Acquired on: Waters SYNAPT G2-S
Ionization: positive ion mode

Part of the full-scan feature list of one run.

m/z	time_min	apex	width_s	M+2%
201.887	13.80	9.1e2	31	-
124.956	13.80	7.3e2	47	-
279.864	13.80	6.1e2	28	-
276.884	13.80	5.9e2	28	-
177.968	13.80	4.3e2	44	-
303.883	13.80	4.2e2	15	-
219.897	13.80	3.9e2	23	-
183.959	13.80	3.3e2	20	-
155.962	13.80	3.0e2	36	-
261.906	13.80	2.7e2	28	-
124.976	13.80	2.7e2	23	-
172.862	13.80	2.7e2	15	-
117.935	13.86	1.6e3	55	-
114.971	13.86	1.4e3	36	-
262.857	13.86	7.8e2	39	-
101.940	13.86	7.6e2	42	-
173.983	13.86	5.5e2	63	-
269.908	13.86	4.1e2	63	-
375.850	13.86	3.6e2	11	-
222.958	13.86	3.3e2	58	-
411.753	13.86	3.0e2	46	-
227.950	13.86	2.9e2	28	-
139.965	13.86	2.8e2	36	-
325.867	13.86	1.8e2	36	-
114.959	13.94	4.1e2	44	-
194.930	13.94	3.9e2	20	-
210.939	13.94	3.9e2	44	-
392.813	13.94	3.8e2	39	-
166.933	13.94	3.4e2	20	-
219.927	13.94	3.1e2	51	-
192.930	13.94	3.0e2	44	-
210.928	13.94	1.4e2	20	-
196.913	13.99	9.5e2	36	-
197.907	13.99	3.7e2	34	-
131.963	13.99	3.6e2	74	-
348.888	13.99	2.8e2	21	-
145.030	13.99	2.4e2	31	-
335.861	13.99	2.3e2	24	-
191.985	13.99	2.0e2	36	-
273.885	13.99	1.9e2	39	-
145.930	14.07	4.6e2	44	-
238.935	14.07	3.5e2	44	-
169.932	14.07	2.7e2	50	-
288.917	14.07	2.2e2	31	-
396.790	14.13	3.0e2	23	-
185.892	14.13	2.1e2	36	-
201.957	14.20	4.1e2	78	-
193.930	14.20	3.8e2	32	-
414.270	14.20	3.2e2	66	-
269.917	14.20	2.7e2	43	-
197.915	14.20	2.4e2	43	-
142.930	14.20	2.3e2	47	-
234.944	14.20	1.3e2	42	-
231.891	14.20	1.3e2	19	-
220.933	14.26	2.4e2	34	-
289.907	14.26	2.3e2	35	-
130.978	14.32	3.5e2	50	-
322.890	14.39	3.2e2	43	-
251.908	14.39	2.9e2	35	-
174.126	14.39	2.6e2	35	-
180.985	14.45	2.3e2	34	-
369.834	14.45	1.7e2	43	-
303.073	14.52	3.4e2	34	-
138.054	14.52	2.2e2	26	-
243.899	14.52	2.1e2	35	-
221.162	14.52	1.8e2	55	-
112.968	14.52	1.7e2	24	-
212.940	14.52	1.2e2	27	-
255.876	14.58	2.5e2	58	-
